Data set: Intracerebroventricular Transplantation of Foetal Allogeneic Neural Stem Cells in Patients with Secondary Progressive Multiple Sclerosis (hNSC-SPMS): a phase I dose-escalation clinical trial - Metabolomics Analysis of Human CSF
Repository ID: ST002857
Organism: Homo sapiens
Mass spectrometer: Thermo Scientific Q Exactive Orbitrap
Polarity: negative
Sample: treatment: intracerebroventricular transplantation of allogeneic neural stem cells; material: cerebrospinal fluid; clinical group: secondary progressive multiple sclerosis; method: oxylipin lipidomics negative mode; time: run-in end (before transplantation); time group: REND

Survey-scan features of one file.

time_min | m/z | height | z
2.40 | 225.915 | 3.9e4 | -
2.40 | 465.213 | 2.8e4 | -
2.40 | 541.266 | 3.7e4 | -
2.40 | 226.997 | 3.6e4 | -
2.41 | 207.931 | 7.8e4 | -
2.41 | 118.926 | 6.2e4 | -
2.41 | 573.109 | 3.1e4 | -
2.41 | 263.009 | 2.6e4 | -
2.41 | 210.950 | 2.4e4 | -
2.41 | 287.942 | 2.2e4 | -
2.41 | 156.958 | 1.9e4 | -
2.42 | 235.944 | 1.2e5 | -
2.42 | 413.201 | 8.8e4 | -
2.42 | 339.956 | 3.8e4 | -
2.42 | 447.064 | 3.4e4 | -
2.42 | 357.967 | 3.3e4 | -
2.42 | 459.999 | 3.3e4 | -
2.42 | 216.966 | 2.6e4 | -
2.42 | 372.066 | 2.0e4 | -
2.42 | 329.013 | 2.0e4 | -
2.42 | 365.904 | 2.8e5 | 1
2.42 | 375.933 | 2.1e5 | 1
2.42 | 385.962 | 1.9e5 | 1
2.42 | 226.007 | 1.8e5 | -
2.42 | 242.038 | 1.8e5 | -
2.42 | 243.036 | 1.4e5 | -
2.42 | 340.964 | 1.4e5 | 1
2.42 | 357.008 | 1.3e5 | 1
2.42 | 227.004 | 1.3e5 | -
2.42 | 291.016 | 1.2e5 | -
2.42 | 277.016 | 1.1e5 | -
2.42 | 331.009 | 1.0e5 | -
2.42 | 485.978 | 8.5e4 | 1
2.42 | 287.045 | 8.4e4 | -
2.42 | 343.962 | 8.0e4 | -
2.42 | 383.982 | 7.1e4 | -
2.42 | 498.094 | 6.6e4 | -
2.42 | 309.014 | 6.3e4 | -
2.42 | 330.935 | 6.0e4 | -
2.42 | 145.930 | 5.9e4 | -
2.42 | 279.013 | 5.9e4 | -
2.42 | 329.927 | 5.9e4 | -
2.42 | 369.898 | 4.7e4 | -
2.42 | 331.071 | 3.6e4 | -
2.42 | 756.074 | 3.5e4 | -
2.42 | 222.682 | 3.4e4 | -
2.42 | 283.086 | 3.3e4 | -
2.42 | 281.950 | 2.7e4 | -
2.42 | 236.912 | 2.6e4 | -
2.42 | 332.932 | 2.4e4 | -
2.42 | 507.959 | 2.2e4 | -
2.42 | 269.034 | 2.2e4 | -
2.42 | 493.070 | 2.1e4 | -
2.42 | 357.192 | 2.0e4 | -
2.42 | 435.945 | 2.0e4 | -
2.42 | 363.909 | 1.9e4 | -
2.43 | 572.113 | 2.5e4 | -
2.43 | 307.856 | 2.4e4 | -
2.43 | 355.177 | 2.3e4 | -
2.43 | 300.026 | 1.0e5 | -
2.43 | 301.023 | 7.9e4 | -
2.43 | 222.678 | 4.1e4 | -
2.43 | 353.014 | 2.5e4 | -
2.43 | 405.926 | 2.2e4 | -
2.43 | 138.066 | 2.1e4 | -
2.44 | 223.375 | 4.9e4 | -
2.44 | 500.091 | 3.3e4 | -
2.45 | 270.079 | 1.2e5 | 1
2.45 | 227.129 | 5.8e4 | -
2.45 | 403.198 | 2.1e4 | -
2.45 | 202.116 | 2.1e4 | -
2.45 | 218.982 | 2.5e5 | -
2.45 | 327.974 | 5.7e4 | -
2.45 | 175.959 | 3.4e4 | -
2.45 | 355.969 | 2.6e4 | -
2.45 | 185.042 | 2.0e4 | -
2.46 | 289.166 | 3.9e4 | -
2.47 | 201.113 | 2.0e5 | -
2.47 | 223.094 | 2.5e4 | -
2.47 | 329.901 | 1.9e4 | -
2.48 | 301.006 | 7.1e4 | -
2.48 | 152.034 | 6.1e4 | -
2.49 | 159.102 | 8.9e4 | -
2.49 | 320.887 | 2.3e4 | -
2.49 | 259.155 | 2.1e4 | -
2.49 | 375.025 | 2.0e4 | -
2.50 | 583.257 | 1.0e5 | 1
2.51 | 296.148 | 2.4e4 | -
2.51 | 198.059 | 2.4e4 | -
2.51 | 172.829 | 2.2e4 | -
2.51 | 235.926 | 1.2e5 | -
2.51 | 187.133 | 6.3e4 | -
2.51 | 381.203 | 3.5e4 | -
2.51 | 178.993 | 2.3e4 | -
2.52 | 118.926 | 5.6e4 | -
2.52 | 231.967 | 2.4e4 | -
2.53 | 300.026 | 7.9e4 | -
2.53 | 301.024 | 5.9e4 | -
2.53 | 353.014 | 1.9e4 | -
2.53 | 111.055 | 2.1e4 | -
2.54 | 239.129 | 2.7e4 | -
2.55 | 223.376 | 2.3e4 | -
2.55 | 168.835 | 3.1e4 | -
2.55 | 253.145 | 2.0e4 | -
2.55 | 197.807 | 1.9e4 | -
2.56 | 207.836 | 2.1e4 | -
2.58 | 237.044 | 2.3e4 | -
2.58 | 359.150 | 2.0e4 | -
2.58 | 417.213 | 4.0e4 | -
2.60 | 411.239 | 4.2e4 | -
2.61 | 253.955 | 6.8e4 | -
2.61 | 146.922 | 6.7e4 | -
2.61 | 487.255 | 6.1e4 | -
2.61 | 118.926 | 5.1e4 | -
2.61 | 287.151 | 2.4e4 | -
2.62 | 152.034 | 6.9e4 | -
2.62 | 435.146 | 3.9e4 | -
2.62 | 660.001 | 2.7e4 | -
2.62 | 205.839 | 2.2e4 | -
2.64 | 271.155 | 6.1e4 | -
2.64 | 371.190 | 4.5e4 | -
2.65 | 287.045 | 1.8e5 | -
2.65 | 242.038 | 1.3e5 | -
2.65 | 211.046 | 1.1e5 | -
2.65 | 243.036 | 9.5e4 | -
2.65 | 168.999 | 6.0e4 | -
2.65 | 365.904 | 3.9e4 | 1
2.65 | 385.962 | 3.8e4 | -
2.65 | 151.988 | 2.9e4 | -
2.65 | 340.964 | 2.7e4 | -
2.65 | 152.967 | 2.4e4 | -
2.65 | 277.016 | 2.2e4 | -
2.65 | 375.933 | 2.1e4 | -
2.66 | 285.171 | 2.3e4 | -
2.66 | 146.922 | 6.0e4 | -
2.66 | 661.998 | 2.6e4 | -
2.68 | 118.926 | 5.5e4 | -
2.68 | 152.978 | 5.5e4 | -
2.68 | 164.930 | 3.4e4 | -
2.68 | 253.217 | 2.4e4 | -
2.68 | 215.129 | 1.4e5 | 1
2.68 | 243.070 | 6.9e4 | -
2.68 | 197.118 | 2.6e4 | -
2.70 | 355.177 | 2.6e4 | -
2.71 | 208.061 | 1.9e4 | -
2.71 | 180.973 | 1.0e5 | -
2.72 | 146.922 | 6.5e4 | -
2.72 | 339.182 | 1.9e4 | -
2.73 | 369.174 | 5.5e4 | -
2.75 | 303.182 | 4.7e4 | -
2.75 | 257.914 | 3.0e4 | -
2.75 | 250.982 | 2.7e4 | -
2.76 | 431.229 | 1.1e5 | 1
2.76 | 453.211 | 1.9e4 | -
2.77 | 118.926 | 5.1e4 | -
2.77 | 245.083 | 2.6e4 | -
2.77 | 315.042 | 2.0e4 | -
2.78 | 255.197 | 4.0e4 | -
2.79 | 397.206 | 1.5e5 | 1
2.79 | 130.983 | 4.3e4 | -
2.79 | 127.039 | 2.7e4 | -
2.79 | 223.376 | 1.9e4 | -
2.80 | 225.149 | 3.0e4 | -
2.81 | 310.164 | 1.4e5 | 1
2.81 | 264.158 | 4.7e4 | -
2.81 | 239.949 | 3.5e4 | -
2.81 | 300.135 | 3.3e4 | -
2.81 | 237.044 | 2.7e4 | -
2.82 | 226.987 | 4.3e4 | -
2.83 | 239.903 | 5.6e4 | -
2.83 | 201.149 | 3.2e4 | -
2.83 | 166.050 | 4.0e4 | -
2.83 | 515.287 | 2.2e4 | -
2.83 | 229.874 | 2.0e4 | -
2.84 | 353.014 | 2.8e4 | -
2.84 | 367.014 | 2.5e4 | -
2.85 | 300.026 | 9.2e4 | -
2.85 | 301.024 | 7.1e4 | -
2.85 | 242.943 | 5.9e4 | -
2.85 | 345.032 | 3.1e4 | -
2.87 | 251.096 | 2.8e4 | -
2.88 | 369.174 | 2.1e5 | 1
2.89 | 183.912 | 3.4e4 | -
2.90 | 150.982 | 2.2e4 | -
2.90 | 322.000 | 2.1e4 | -
2.90 | 181.897 | 3.4e4 | -
2.91 | 137.026 | 1.9e4 | -
2.92 | 150.915 | 2.0e4 | -
2.93 | 371.190 | 4.5e4 | -
2.95 | 221.082 | 2.0e5 | -
2.95 | 127.039 | 2.6e4 | -
2.95 | 209.082 | 2.6e4 | -
2.95 | 205.988 | 3.2e4 | -
2.96 | 158.892 | 3.9e4 | -
2.97 | 199.133 | 9.5e4 | 1
2.97 | 269.140 | 2.4e4 | -
2.97 | 304.040 | 2.1e4 | -
2.98 | 118.926 | 4.9e4 | -
2.99 | 115.919 | 2.8e5 | -
2.99 | 273.171 | 6.1e4 | -
2.99 | 448.307 | 3.4e4 | -
3.00 | 204.980 | 1.9e4 | -
3.02 | 613.360 | 3.2e4 | -
3.03 | 301.006 | 2.3e5 | -
3.03 | 302.005 | 4.2e4 | -
3.03 | 303.003 | 3.5e4 | -
3.03 | 289.070 | 3.5e4 | -
3.03 | 347.011 | 3.1e4 | -
3.03 | 282.995 | 2.8e4 | -
3.03 | 222.085 | 2.7e4 | -
3.04 | 281.137 | 4.1e4 | -
3.04 | 211.134 | 3.1e4 | -
3.04 | 255.160 | 2.3e4 | -
3.05 | 118.926 | 4.3e4 | -
3.05 | 299.187 | 3.6e4 | -
3.05 | 127.039 | 2.8e4 | -
3.05 | 218.119 | 2.5e4 | -
3.05 | 176.961 | 2.2e4 | -
3.06 | 624.340 | 2.3e4 | -
3.07 | 317.197 | 6.0e4 | -
3.08 | 251.127 | 2.3e4 | -
3.08 | 375.025 | 1.4e5 | 1
3.08 | 229.144 | 1.3e5 | 1
3.08 | 357.014 | 8.2e4 | 1
3.08 | 304.915 | 3.1e4 | -
3.09 | 465.250 | 2.5e4 | -
3.10 | 439.153 | 3.7e4 | -
3.10 | 299.044 | 2.7e5 | -
3.10 | 403.946 | 1.7e5 | 1
3.10 | 315.058 | 1.5e5 | -
3.10 | 413.975 | 7.5e4 | 1
3.10 | 351.035 | 6.5e4 | -
3.10 | 295.155 | 5.6e4 | -
3.10 | 291.016 | 5.3e4 | -
3.10 | 300.044 | 3.1e4 | -
3.10 | 385.022 | 3.1e4 | -
3.10 | 353.032 | 3.0e4 | -
3.10 | 316.057 | 2.8e4 | -
3.10 | 317.055 | 2.1e4 | -
3.11 | 511.292 | 5.4e4 | 1
3.11 | 247.983 | 2.8e4 | -
3.12 | 239.092 | 2.9e5 | 1
3.12 | 195.102 | 9.4e4 | -
3.12 | 261.075 | 5.3e4 | -
3.12 | 395.190 | 2.8e4 | -
3.13 | 249.113 | 5.8e4 | -
3.14 | 116.920 | 4.1e4 | -
3.14 | 221.983 | 4.0e4 | -
3.14 | 221.118 | 1.2e5 | -
3.14 | 464.302 | 9.9e4 | 1
3.14 | 256.192 | 7.5e4 | -
3.15 | 218.119 | 4.8e4 | -
3.15 | 289.106 | 3.9e4 | -
3.15 | 252.106 | 3.2e4 | -
3.16 | 127.039 | 2.4e4 | -
3.18 | 301.120 | 2.4e4 | -
3.19 | 350.198 | 2.6e4 | -
3.20 | 195.139 | 2.2e4 | -
3.21 | 315.181 | 8.0e4 | 1
3.21 | 215.165 | 6.5e4 | -
3.22 | 209.154 | 1.8e5 | 1
3.22 | 253.145 | 1.0e5 | 1
3.22 | 241.181 | 4.8e4 | -
3.22 | 118.926 | 4.3e4 | -
3.22 | 324.218 | 4.3e4 | -
3.22 | 264.030 | 2.7e4 | -
3.22 | 321.132 | 2.5e4 | -
3.23 | 256.236 | 2.5e4 | -
3.26 | 369.174 | 5.7e4 | -
3.26 | 118.926 | 4.9e4 | -
3.26 | 271.192 | 2.3e4 | -
3.26 | 373.045 | 2.5e5 | 1
3.26 | 193.086 | 1.2e5 | -
3.26 | 300.026 | 4.4e4 | -
3.27 | 299.027 | 2.2e5 | -
3.27 | 255.055 | 2.4e4 | -
3.27 | 413.975 | 1.8e5 | 1
3.27 | 316.057 | 1.5e5 | -
3.27 | 301.041 | 8.7e4 | -
3.27 | 368.977 | 6.7e4 | -
3.27 | 371.066 | 6.6e4 | -
3.27 | 684.036 | 6.1e4 | -
3.27 | 371.975 | 5.8e4 | -
3.27 | 370.977 | 5.2e4 | -
3.27 | 292.016 | 4.4e4 | -
3.27 | 293.013 | 3.6e4 | -
3.27 | 441.920 | 3.5e4 | -
3.27 | 730.180 | 3.3e4 | -
3.27 | 559.996 | 2.8e4 | -
3.27 | 399.010 | 2.8e4 | -
3.27 | 383.033 | 2.4e4 | -
3.27 | 401.951 | 2.3e4 | -
3.27 | 405.089 | 2.3e4 | -
3.28 | 244.997 | 2.4e5 | -
3.28 | 407.069 | 2.2e5 | 1
3.28 | 385.023 | 1.8e5 | 1
3.28 | 300.043 | 1.8e5 | 1
3.28 | 320.033 | 1.2e5 | -
3.28 | 227.165 | 1.2e5 | 1
3.28 | 287.045 | 8.7e4 | -
3.28 | 461.960 | 8.0e4 | -
3.28 | 357.015 | 7.6e4 | -
3.28 | 301.006 | 6.7e4 | -
3.28 | 272.993 | 6.5e4 | -
3.28 | 359.022 | 6.3e4 | -
3.28 | 686.012 | 6.0e4 | -
3.28 | 227.986 | 6.0e4 | -
3.28 | 418.962 | 5.7e4 | -
3.28 | 416.962 | 5.6e4 | -
3.28 | 421.085 | 5.5e4 | -
3.28 | 154.946 | 5.4e4 | -
3.28 | 419.960 | 4.9e4 | -
3.28 | 687.014 | 4.8e4 | -
3.28 | 245.997 | 4.5e4 | -
3.28 | 561.976 | 4.4e4 | -
3.28 | 463.957 | 4.3e4 | -
3.28 | 228.984 | 4.3e4 | -
3.28 | 439.923 | 4.0e4 | -
3.28 | 400.989 | 3.6e4 | -
3.28 | 434.991 | 3.6e4 | -
3.28 | 171.019 | 3.5e4 | -
3.28 | 420.958 | 3.3e4 | -
3.28 | 127.039 | 3.2e4 | -
3.28 | 246.994 | 3.0e4 | -
3.28 | 451.931 | 2.5e4 | -
3.28 | 297.582 | 2.5e4 | -
3.28 | 405.053 | 2.4e4 | -
3.28 | 359.084 | 2.3e4 | -
3.28 | 453.013 | 2.3e4 | -
3.28 | 431.031 | 2.3e4 | -
3.28 | 215.004 | 2.0e4 | -
3.28 | 282.995 | 2.0e4 | -
3.29 | 375.025 | 8.0e4 | -
3.29 | 208.975 | 5.8e4 | -
3.29 | 240.064 | 5.3e4 | -
3.29 | 321.030 | 4.2e4 | -
3.29 | 390.077 | 3.0e4 | -
3.29 | 731.178 | 2.8e4 | -
3.29 | 156.980 | 2.7e4 | -
3.29 | 213.077 | 1.9e4 | -
3.29 | 271.228 | 3.6e4 | -
3.30 | 204.940 | 2.2e4 | -
3.31 | 191.107 | 2.3e4 | -
3.31 | 223.376 | 2.0e4 | -
3.32 | 177.091 | 2.5e4 | -
3.34 | 283.265 | 3.3e4 | -
3.34 | 285.207 | 2.9e4 | -
3.34 | 127.039 | 2.2e4 | -
3.35 | 173.030 | 2.2e4 | -
3.35 | 217.112 | 2.9e4 | -
3.36 | 329.234 | 2.0e5 | -
3.36 | 118.925 | 4.1e4 | -
3.37 | 397.221 | 2.7e4 | -
3.37 | 363.925 | 1.2e5 | -
3.38 | 375.950 | 1.6e5 | -
3.38 | 353.013 | 8.2e4 | -
3.39 | 140.070 | 1.8e5 | -
3.39 | 505.980 | 1.4e5 | -
3.39 | 328.956 | 2.5e5 | -
3.39 | 222.791 | 2.1e5 | -
3.39 | 158.978 | 1.7e5 | -
3.39 | 225.757 | 1.6e5 | -
3.39 | 185.118 | 1.4e5 | -
3.39 | 384.950 | 1.4e5 | -
3.39 | 173.117 | 1.4e5 | -
3.39 | 656.160 | 1.3e5 | -
3.39 | 192.980 | 1.2e5 | -
3.39 | 593.122 | 1.0e5 | -
3.40 | 221.048 | 2.6e5 | -
3.40 | 224.378 | 2.2e5 | -
3.40 | 225.377 | 1.7e5 | -
3.40 | 203.059 | 1.5e5 | -
3.40 | 164.926 | 1.4e5 | -
3.40 | 166.043 | 1.3e5 | -
3.40 | 162.893 | 1.2e5 | -
3.40 | 446.085 | 9.6e4 | -
3.40 | 135.046 | 7.8e4 | -
3.40 | 463.234 | 2.5e5 | -
3.40 | 411.239 | 2.2e5 | -
3.40 | 277.034 | 1.8e5 | -
3.40 | 310.989 | 1.2e5 | -
3.41 | 243.035 | 2.7e5 | -
3.41 | 600.026 | 2.3e5 | 1
3.41 | 581.141 | 2.3e5 | -
3.41 | 307.047 | 1.6e5 | -
3.41 | 351.034 | 1.3e5 | -
3.41 | 150.988 | 1.2e5 | -
3.41 | 178.098 | 1.1e5 | -
3.41 | 381.966 | 1.8e5 | -
3.41 | 608.036 | 1.5e5 | -
3.41 | 363.925 | 1.4e5 | -
3.41 | 353.013 | 8.3e4 | -
3.41 | 112.039 | 6.7e4 | -
3.42 | 510.119 | 1.4e5 | -
3.42 | 382.949 | 1.1e5 | -
3.42 | 365.922 | 1.4e5 | -
3.42 | 340.983 | 1.2e5 | -
3.42 | 199.133 | 9.7e4 | -
3.42 | 330.029 | 8.3e4 | -
3.42 | 192.980 | 6.4e4 | -
